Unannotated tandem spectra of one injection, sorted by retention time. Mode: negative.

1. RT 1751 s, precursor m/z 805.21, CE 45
vs >60%: 805.21. m 5-25%: 120.17, 240.07, 266.70, 267.43, 293.04, 462.97, 472.29, 493.19, 494.17.

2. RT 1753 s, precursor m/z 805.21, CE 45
vs >60%: 805.21. s 25-60%: 102.11, 102.46, 114.52, 132.13, 134.91, 149.24, 204.16, 207.47, 267.28, 269.79, 349.62, 553.12, 581.53.

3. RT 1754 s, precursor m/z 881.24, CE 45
vs >60%: 881.24. m 5-25%: 110.59, 126.28, 129.87, 144.64, 173.57, 199.65, 291.00, 319.78, 345.78, 362.31, 477.28, 664.25, 836.44.

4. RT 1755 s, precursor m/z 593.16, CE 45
vs >60%: 593.16. m 5-25%: 103.11, 146.25, 153.84, 154.15, 169.19, 225.35, 306.82, 343.88, 384.39, 436.89, 460.89, 516.53, 535.91.

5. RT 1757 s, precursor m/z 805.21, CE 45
vs >60%: 805.22. s 25-60%: 101.98, 109.82, 115.07, 126.00, 197.07, 213.67, 246.30, 284.74, 327.70, 377.96, 384.89, 456.39, 498.71.

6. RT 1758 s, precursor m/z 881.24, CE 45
vs >60%: 881.24. m 5-25%: 111.18, 119.26, 120.73, 132.27, 144.79, 189.41, 227.67, 287.54, 300.72, 333.34, 543.56, 617.87, 707.81.

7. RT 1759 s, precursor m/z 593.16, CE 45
vs >60%: 593.16. s 25-60%: 124.79, 200.96, 386.59. m 5-25%: 110.53, 178.00, 293.31, 488.05.

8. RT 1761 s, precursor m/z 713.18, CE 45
vs >60%: 713.18. s 25-60%: 669.19. m 5-25%: 101.56, 105.24, 120.52, 146.44, 149.81, 176.97, 185.53, 220.25, 439.09, 469.75, 471.96, 524.84.

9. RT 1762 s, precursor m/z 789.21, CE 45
vs >60%: 789.21. m 5-25%: 105.86, 163.69, 173.04, 189.13, 198.87, 204.61, 240.51, 332.93, 451.51, 521.43, 606.50, 656.08, 762.68.

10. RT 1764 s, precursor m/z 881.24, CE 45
vs >60%: 881.23. m 5-25%: 118.20, 128.13, 164.64, 214.31, 259.11, 295.33, 404.67, 411.90, 442.63, 469.61, 481.78, 640.71, 852.97.

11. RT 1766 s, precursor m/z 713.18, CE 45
vs >60%: 713.18. s 25-60%: 669.19, 670.20. m 5-25%: 102.48, 120.61, 126.50, 136.56, 137.00, 159.04, 228.88, 309.43, 310.89, 339.55, 499.85.

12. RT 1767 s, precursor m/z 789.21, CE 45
vs >60%: 789.21. m 5-25%: 161.81, 243.41, 317.67, 355.10, 399.18, 436.95, 468.59, 518.32, 547.54, 547.83, 667.72, 689.48, 726.34.

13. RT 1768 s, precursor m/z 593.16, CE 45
vs >60%: 593.16. m 5-25%: 115.64, 138.84, 176.79, 179.13, 184.55, 248.46, 334.15, 354.79, 367.99, 586.77.

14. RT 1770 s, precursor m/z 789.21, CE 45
vs >60%: 789.21. m 5-25%: 126.92, 127.66, 130.52, 151.70, 194.48, 225.90, 278.95, 403.37, 418.25, 457.56, 530.34, 606.29, 766.97.

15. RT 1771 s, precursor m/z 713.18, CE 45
vs >60%: 713.18. s 25-60%: 669.20. m 5-25%: 107.60, 134.02, 153.08, 153.18, 184.22, 271.70, 287.03, 327.71, 499.59, 582.04, 670.19, 676.75.

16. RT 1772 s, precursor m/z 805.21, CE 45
vs >60%: 805.21. s 25-60%: 129.94, 165.65, 270.97, 421.76, 510.83, 665.84. m 5-25%: 142.41, 150.51, 239.58, 241.87.

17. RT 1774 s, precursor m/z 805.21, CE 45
vs >60%: 805.21. s 25-60%: 184.66, 207.58, 661.83. m 5-25%: 153.62, 169.15, 228.96, 252.01, 292.48, 372.98, 406.52, 548.55, 722.46, 789.45.

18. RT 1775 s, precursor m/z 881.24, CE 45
vs >60%: 881.24. m 5-25%: 104.65, 125.95, 136.51, 146.17, 151.77, 164.75, 193.36, 226.77, 253.97, 369.51, 505.92, 539.88, 586.90.

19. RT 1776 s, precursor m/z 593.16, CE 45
vs >60%: 593.16. m 5-25%: 102.34, 102.75, 110.62, 132.96, 152.87, 174.70, 201.27, 249.60, 278.46, 286.61, 290.12, 328.29, 572.38.

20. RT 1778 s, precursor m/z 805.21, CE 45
vs >60%: 805.21. s 25-60%: 102.22, 124.60, 196.74, 294.73, 363.46, 496.36, 505.82, 623.69. m 5-25%: 181.26, 221.82, 354.39, 499.85, 602.63.

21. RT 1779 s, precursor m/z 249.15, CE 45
vs >60%: 101.14, 101.56, 117.76, 121.67, 149.20, 150.19, 154.45, 157.00, 166.57, 168.89, 183.44, 184.40, 200.99, 222.23.

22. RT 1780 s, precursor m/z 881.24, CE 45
vs >60%: 881.24. m 5-25%: 106.57, 186.06, 195.59, 208.77, 210.93, 228.39, 276.35, 315.87, 327.64, 373.70, 378.07, 617.38, 666.54.

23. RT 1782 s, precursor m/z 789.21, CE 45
vs >60%: 789.21. m 5-25%: 100.36, 111.03, 126.08, 136.31, 161.18, 184.93, 216.32, 372.26, 384.77, 408.78, 432.52, 691.49, 700.96.

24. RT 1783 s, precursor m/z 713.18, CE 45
vs >60%: 713.18. s 25-60%: 669.19. m 5-25%: 134.86, 191.39, 234.69, 272.16, 292.59, 318.87, 335.46, 352.42, 431.89, 554.30, 670.20, 698.68.

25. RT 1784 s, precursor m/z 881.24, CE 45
vs >60%: 881.24. m 5-25%: 100.60, 120.33, 148.97, 192.50, 219.51, 220.21, 250.21, 257.01, 393.65, 488.26, 596.96, 778.86, 796.45.

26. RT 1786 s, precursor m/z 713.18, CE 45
vs >60%: 713.18. s 25-60%: 669.19. m 5-25%: 108.38, 119.02, 127.36, 153.11, 159.18, 243.86, 279.11, 365.55, 381.45, 522.87, 610.43, 670.18.

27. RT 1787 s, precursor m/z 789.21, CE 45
vs >60%: 789.21. m 5-25%: 102.46, 103.14, 104.72, 129.62, 307.42, 339.02, 568.97, 675.39, 704.96, 733.20.

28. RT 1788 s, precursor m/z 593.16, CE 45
vs >60%: 593.16. m 5-25%: 100.14, 106.61, 117.24, 120.63, 147.86, 149.78, 215.77, 216.00, 236.48, 245.19, 276.93, 310.93.

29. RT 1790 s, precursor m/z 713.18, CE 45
vs >60%: 713.18. s 25-60%: 669.19. m 5-25%: 112.93, 140.34, 180.17, 195.00, 209.61, 231.12, 248.30, 323.39, 393.41, 452.37, 459.99, 670.18.

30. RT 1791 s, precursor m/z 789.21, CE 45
vs >60%: 789.21. m 5-25%: 109.46, 127.96, 161.39, 218.17, 605.63.

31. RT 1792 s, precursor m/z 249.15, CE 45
vs >60%: 118.69, 121.97, 127.38, 133.27, 157.08, 188.97, 191.71, 210.58, 223.64, 233.65.

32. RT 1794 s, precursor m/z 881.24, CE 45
vs >60%: 881.24. m 5-25%: 139.42, 143.96, 150.07, 179.75, 282.17, 298.41, 318.59, 417.34, 506.00, 668.13, 710.34.

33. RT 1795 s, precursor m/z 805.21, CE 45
vs >60%: 805.21. s 25-60%: 126.93, 265.97, 294.18, 375.17, 483.72, 539.88, 587.85, 591.12, 630.30, 691.04, 763.97, 775.79. m 5-25%: 324.13.

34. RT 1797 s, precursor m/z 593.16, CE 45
vs >60%: 593.16. m 5-25%: 104.36, 111.60, 160.89, 163.86, 214.73, 223.71, 257.21, 263.71, 268.26, 316.57, 337.99, 381.48, 511.69.

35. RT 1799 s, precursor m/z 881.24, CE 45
vs >60%: 881.24. m 5-25%: 106.56, 171.29, 190.30, 211.80, 223.78, 224.84, 236.59, 265.87, 377.48, 427.05, 475.02, 504.03, 625.30.

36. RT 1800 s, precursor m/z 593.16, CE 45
vs >60%: 593.16. m 5-25%: 110.54, 118.37, 121.10, 175.99, 242.00, 300.34, 540.70.

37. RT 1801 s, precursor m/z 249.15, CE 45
vs >60%: 103.64, 109.22, 110.60, 112.15, 114.28, 122.37, 136.41, 136.76, 178.28, 195.08, 207.55, 215.45, 224.46.

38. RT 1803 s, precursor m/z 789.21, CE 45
vs >60%: 789.21. m 5-25%: 104.71, 122.63, 122.64, 152.00, 191.69, 242.10, 327.07, 375.07, 379.52, 447.36, 639.65, 720.23, 783.74.

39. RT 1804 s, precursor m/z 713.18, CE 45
vs >60%: 713.18. s 25-60%: 669.19. m 5-25%: 113.19, 126.37, 141.93, 145.44, 173.72, 208.09, 214.40, 217.19, 306.04, 376.48, 426.21, 484.15.

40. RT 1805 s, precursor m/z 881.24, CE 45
vs >60%: 881.24. m 5-25%: 104.66, 120.57, 123.76, 130.43, 249.69, 287.70, 724.84, 730.45, 756.57, 777.92.

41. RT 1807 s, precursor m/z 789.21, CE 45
vs >60%: 789.21. m 5-25%: 135.91, 201.51, 226.46, 315.66, 464.78, 468.60, 492.33.

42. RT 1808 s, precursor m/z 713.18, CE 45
vs >60%: 713.18. s 25-60%: 669.19. m 5-25%: 106.55, 115.40, 125.29, 134.12, 146.35, 176.24, 203.61, 206.32, 215.35, 218.86, 401.53, 670.20.

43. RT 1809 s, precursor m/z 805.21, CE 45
vs >60%: 805.21. s 25-60%: 109.62, 141.29, 148.29, 153.40, 155.89, 195.62, 251.66, 373.60, 471.15, 586.44, 647.80, 678.03, 690.20.

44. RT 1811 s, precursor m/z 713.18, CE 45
vs >60%: 713.18. s 25-60%: 669.19. m 5-25%: 117.98, 123.42, 144.83, 145.89, 148.58, 169.32, 178.22, 204.56, 400.41, 408.46, 636.75, 670.19.

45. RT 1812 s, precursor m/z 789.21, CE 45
vs >60%: 789.21. m 5-25%: 102.85, 114.07, 145.70, 149.14, 169.67, 172.10, 180.89, 182.06, 236.34, 243.53, 262.31, 449.02, 761.55.

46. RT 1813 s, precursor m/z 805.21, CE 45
vs >60%: 805.20. s 25-60%: 100.62, 117.13, 126.49, 176.73, 255.75, 296.07, 310.34, 331.41, 372.00, 519.80, 649.33, 698.46, 791.12.

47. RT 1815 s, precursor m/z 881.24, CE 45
vs >60%: 881.24. s 25-60%: 113.29, 118.76, 167.93, 185.14, 203.35, 269.78, 368.44, 552.24, 675.35, 844.67. m 5-25%: 107.97, 276.43, 850.98.

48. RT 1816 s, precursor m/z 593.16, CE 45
vs >60%: 593.16. m 5-25%: 112.88, 117.44, 121.18, 123.83, 290.32, 333.50, 419.76, 464.24, 493.80.

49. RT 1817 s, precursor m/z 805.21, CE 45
vs >60%: 805.21. s 25-60%: 100.90, 118.94, 154.12, 154.84, 171.88, 173.72, 234.37, 418.67, 478.34, 720.43, 787.78, 788.38.

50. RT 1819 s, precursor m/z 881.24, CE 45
vs >60%: 881.24. m 5-25%: 101.93, 121.34, 129.30, 135.88, 157.46, 172.46, 276.16, 305.08, 318.33, 517.19, 538.86, 794.13, 819.20.

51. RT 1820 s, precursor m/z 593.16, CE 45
vs >60%: 593.16. m 5-25%: 106.34, 119.47, 136.64, 143.78, 211.50, 219.81, 371.07.

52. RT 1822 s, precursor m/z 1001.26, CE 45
vs >60%: 293.68, 333.09, 465.96, 497.66, 1001.26. s 25-60%: 104.25, 107.74, 125.22, 153.40, 177.88, 178.12, 201.42, 368.94, 746.12.

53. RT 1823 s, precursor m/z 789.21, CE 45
vs >60%: 789.21. m 5-25%: 130.68, 138.87, 171.84, 250.60, 251.65, 285.77, 309.17, 405.19, 421.27, 507.99, 521.38, 596.82, 787.32.

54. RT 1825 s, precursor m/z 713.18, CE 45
vs >60%: 713.18. s 25-60%: 669.19. m 5-25%: 101.48, 102.06, 107.20, 130.03, 140.07, 167.75, 172.74, 181.40, 184.59, 373.14, 533.73, 704.27.

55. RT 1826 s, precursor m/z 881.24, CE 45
vs >60%: 881.24. m 5-25%: 115.01, 131.48, 155.10, 179.37, 206.65, 246.39, 264.90, 303.65, 315.26, 379.35, 464.95, 601.47, 761.49.

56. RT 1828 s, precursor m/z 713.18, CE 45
vs >60%: 713.18. s 25-60%: 669.19. m 5-25%: 126.36, 143.14, 143.15, 173.17, 240.45, 255.73, 261.31, 425.30, 484.71, 599.94, 670.19, 694.17.

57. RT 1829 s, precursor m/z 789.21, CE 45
vs >60%: 789.21. m 5-25%: 128.94, 134.69, 137.22, 151.90, 162.02, 207.05, 248.79, 258.94, 334.03, 436.29, 440.05, 660.51, 684.86.

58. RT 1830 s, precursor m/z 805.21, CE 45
vs >60%: 805.22. s 25-60%: 116.70, 120.14, 132.83, 135.58, 142.03, 273.93, 285.86, 296.83, 316.47, 329.58, 379.60, 601.85, 729.50.

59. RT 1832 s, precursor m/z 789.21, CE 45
vs >60%: 789.21. m 5-25%: 100.21, 103.29, 105.62, 107.65, 133.55, 193.11, 259.08, 276.24, 599.16, 642.52, 745.90.

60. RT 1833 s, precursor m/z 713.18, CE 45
vs >60%: 713.18. s 25-60%: 669.19. m 5-25%: 111.23, 119.64, 128.72, 133.07, 210.42, 359.24, 490.60, 561.28, 562.18, 670.19, 685.97, 697.73.

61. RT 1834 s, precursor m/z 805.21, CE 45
vs >60%: 805.21. s 25-60%: 130.56, 228.12, 233.66, 235.49, 249.25, 325.51, 333.24, 382.92, 390.17, 426.91, 462.93, 604.26, 724.25.

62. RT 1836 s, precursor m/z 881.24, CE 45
vs >60%: 881.24. m 5-25%: 100.92, 112.95, 135.98, 143.36, 180.05, 188.09, 197.14, 204.02, 228.84, 257.23, 273.10.

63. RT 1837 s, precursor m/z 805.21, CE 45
vs >60%: 805.20. s 25-60%: 138.34, 163.42, 214.28, 227.03, 252.59, 264.94, 277.23, 284.15, 315.14, 325.16, 373.33, 388.41, 554.81.

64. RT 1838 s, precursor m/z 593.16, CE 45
vs >60%: 593.16. s 25-60%: 116.74, 118.17, 120.75, 136.15, 187.98, 221.17, 241.73, 250.82, 262.82, 307.38, 378.11, 497.56, 522.60.

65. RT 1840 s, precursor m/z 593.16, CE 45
vs >60%: 593.16. s 25-60%: 135.73, 219.30. m 5-25%: 132.68, 148.56, 150.16, 160.80, 177.38, 193.45, 229.34, 307.50, 433.83, 473.72, 511.55.

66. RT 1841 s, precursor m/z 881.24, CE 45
vs >60%: 881.24. m 5-25%: 116.19, 120.38, 132.13, 175.50, 179.21, 243.26, 364.17, 395.37, 549.62, 551.59, 864.41.

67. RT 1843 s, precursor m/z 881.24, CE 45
vs >60%: 881.24. s 25-60%: 125.17, 168.61, 217.07, 226.33, 327.30, 351.08. m 5-25%: 107.91, 119.04, 129.79, 179.02, 233.08, 257.98, 522.25.

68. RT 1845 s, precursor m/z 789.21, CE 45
vs >60%: 789.21. m 5-25%: 106.67, 106.97, 171.02, 187.49, 201.19, 342.99, 378.05, 402.05, 518.11, 563.53.

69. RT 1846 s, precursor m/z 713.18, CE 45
vs >60%: 713.18. s 25-60%: 669.20. m 5-25%: 128.54, 138.60, 147.01, 155.63, 183.61, 207.94, 233.12, 237.01, 249.12, 253.31, 323.84, 662.54.

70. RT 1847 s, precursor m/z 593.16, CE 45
vs >60%: 593.16. s 25-60%: 125.23, 127.51, 140.03, 145.23, 162.70, 163.46, 186.73, 239.59, 370.32, 465.51, 476.41, 482.50, 491.73.

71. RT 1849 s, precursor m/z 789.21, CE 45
vs >60%: 789.21. m 5-25%: 107.26, 111.52, 124.98, 182.39, 202.00, 216.12, 259.94, 420.38.

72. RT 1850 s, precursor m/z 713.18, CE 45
vs >60%: 713.17. s 25-60%: 103.19, 111.55, 112.57, 122.40, 217.71, 335.01, 355.22, 371.38, 466.23, 517.21, 574.63, 669.19, 670.17.

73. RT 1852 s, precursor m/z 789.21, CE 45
vs >60%: 789.21. m 5-25%: 105.78, 119.53, 141.81, 154.85, 184.81, 193.57, 219.24, 314.20, 356.74, 368.91, 391.70, 594.13, 716.93.

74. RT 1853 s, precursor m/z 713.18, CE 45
vs >60%: 713.18. s 25-60%: 105.99, 116.59, 154.18, 177.80, 178.87, 180.43, 206.76, 235.49, 248.19, 296.36, 506.34, 526.10, 669.19.

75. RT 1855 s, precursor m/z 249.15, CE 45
vs >60%: 109.16, 109.78, 115.07, 125.07, 158.86, 166.69, 192.63, 197.94, 212.54.

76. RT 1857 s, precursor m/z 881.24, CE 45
vs >60%: 881.24. s 25-60%: 161.48, 198.98. m 5-25%: 101.65, 137.74, 155.94, 171.05, 241.23, 346.59, 355.28, 355.64, 368.71, 418.23.

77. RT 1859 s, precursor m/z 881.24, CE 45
vs >60%: 881.24. s 25-60%: 108.42, 270.83, 280.83, 329.07, 606.47, 699.81, 800.74. m 5-25%: 272.80, 292.80, 332.02, 415.54, 583.21, 673.06.

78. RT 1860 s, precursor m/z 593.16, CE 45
vs >60%: 593.16. s 25-60%: 249.52. m 5-25%: 127.80, 137.89, 269.11, 301.54, 302.10, 350.16, 353.39, 373.29, 389.29, 473.43, 543.78.

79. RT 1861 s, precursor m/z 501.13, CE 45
vs >60%: 501.13. s 25-60%: 102.60, 108.76, 141.32, 159.65, 163.38, 163.85, 176.81, 203.55, 206.76, 230.95, 298.26. m 5-25%: 174.95, 183.71.

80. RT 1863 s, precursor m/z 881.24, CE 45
vs >60%: 881.23. s 25-60%: 101.04, 106.05, 110.50, 127.12, 139.44, 154.14, 159.63, 176.95, 242.07, 331.24, 508.54, 743.56, 752.04.

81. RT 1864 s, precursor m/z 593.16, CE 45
vs >60%: 593.16. s 25-60%: 102.07, 108.58, 135.96. m 5-25%: 154.26, 159.03, 169.10, 169.13, 194.67, 216.22, 262.15, 311.92, 523.93, 586.07.

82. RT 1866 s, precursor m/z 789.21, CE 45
vs >60%: 789.21. m 5-25%: 126.09, 146.33, 191.35, 191.87, 207.07, 209.65, 211.26, 226.62, 247.78, 290.89, 339.12, 443.75, 633.78.

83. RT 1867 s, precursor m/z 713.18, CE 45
vs >60%: 713.19. s 25-60%: 102.32, 127.84, 136.83, 217.26, 234.09, 325.28, 346.11, 413.94, 569.75, 627.19, 643.59, 651.48, 669.20.

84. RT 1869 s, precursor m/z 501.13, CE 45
vs >60%: 501.13. m 5-25%: 128.87, 141.00, 188.07, 200.52, 207.94, 226.35, 259.83, 338.08, 370.08, 385.20, 388.57, 427.43, 499.60.

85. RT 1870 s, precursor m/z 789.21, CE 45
vs >60%: 789.21. m 5-25%: 101.59, 138.24, 139.93, 154.83, 216.92, 244.83, 263.90, 271.05, 275.01, 454.72, 456.17, 614.84, 637.67.

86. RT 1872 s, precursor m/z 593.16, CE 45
vs >60%: 593.16. s 25-60%: 102.68, 109.33, 115.85, 138.79, 142.26, 159.47, 176.05, 177.90, 215.58, 241.07, 242.32, 269.33, 524.44.

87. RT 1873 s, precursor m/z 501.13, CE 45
vs >60%: 501.13. s 25-60%: 126.19, 162.29, 238.88, 247.47. m 5-25%: 105.64, 125.59, 174.82, 242.66, 416.05.

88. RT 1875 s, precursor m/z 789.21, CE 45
vs >60%: 789.21. m 5-25%: 107.32, 113.40, 118.54, 152.81, 156.28, 177.89, 251.90, 438.45, 448.85, 449.49, 626.05, 634.22, 778.96.

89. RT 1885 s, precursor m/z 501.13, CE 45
vs >60%: 501.13. m 5-25%: 101.18, 127.13, 176.41, 211.22, 212.32, 245.60, 275.36, 453.17.

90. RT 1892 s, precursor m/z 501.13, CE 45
vs >60%: 501.13. s 25-60%: 112.86, 132.28, 143.05, 147.44, 280.74, 296.36, 336.41. m 5-25%: 106.73, 117.17, 192.38, 226.01, 366.28, 415.55.

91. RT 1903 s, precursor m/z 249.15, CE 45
vs >60%: 123.38, 124.87, 144.68, 158.80, 166.55, 183.37, 192.91.

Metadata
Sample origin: Hevea spruceana
MS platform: Thermo LTQ XL
Preparation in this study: Latex extracted with chloroform then methanol, with LPC 18:1-d7 internal standard. UltiMate 3000 with C18 column, LTQ Orbitrap XL, positive and negative modes. MS-DIAL processing.
Run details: method: negative mode, reversed phase C18; material: latex; species: H. spruceana; chromatography: Reversed phase; CERI L-column3 C18 Metal-Free column (100 x 2mm, 2µm); sample source: Latex
Data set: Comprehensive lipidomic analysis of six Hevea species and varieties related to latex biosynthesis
